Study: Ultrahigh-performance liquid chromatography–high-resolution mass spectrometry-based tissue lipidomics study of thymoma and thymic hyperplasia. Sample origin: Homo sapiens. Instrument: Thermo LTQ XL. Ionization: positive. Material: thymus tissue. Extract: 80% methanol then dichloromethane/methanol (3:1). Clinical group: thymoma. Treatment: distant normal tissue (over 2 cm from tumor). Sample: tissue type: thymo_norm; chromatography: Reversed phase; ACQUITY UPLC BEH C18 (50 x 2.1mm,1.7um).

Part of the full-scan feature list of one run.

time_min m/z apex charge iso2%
0.12 113.107 7.7e4 - -
0.18 102.127 2.9e5 - -
0.18 115.122 7.9e4 - -
0.18 174.160 7.7e4 - -
0.30 102.127 3.0e5 - -
0.30 174.160 7.9e4 - -
0.36 102.127 3.1e5 - -
0.36 115.122 7.1e4 - -
0.41 177.033 1.3e5 - -
0.43 384.347 7.0e4 1 -
0.45 121.122 7.2e4 - -
0.49 258.145 1.1e5 - -
0.50 231.170 3.3e5 1 -
0.50 368.228 1.2e5 1 -
0.50 201.123 1.2e5 - -
0.50 191.102 1.2e5 - -
0.50 187.107 7.6e4 - -
0.50 382.243 7.2e4 - -
0.52 104.106 5.6e7 1 -
0.52 105.110 2.9e6 1 -
0.52 102.127 1.7e6 - -
0.52 120.101 7.7e4 - -
0.53 162.148 8.1e5 - -
0.53 321.199 7.1e5 1 -
0.53 152.056 6.1e5 1 -
0.53 245.186 4.5e5 1 -
0.53 344.227 4.2e5 1 -
0.53 388.253 3.6e5 1 -
0.53 432.278 1.7e5 1 -
0.53 305.156 1.0e5 - -
0.53 319.189 8.5e4 - -
0.55 104.106 5.1e7 1 -
0.55 258.110 5.5e5 1 -
0.55 133.027 4.1e5 - -
0.55 300.201 3.5e5 1 -
0.55 184.063 1.1e5 - -
0.55 476.304 9.6e4 1 -
0.55 256.175 8.3e4 - -
0.56 104.106 4.8e7 1 -
0.56 102.127 1.5e6 1 3
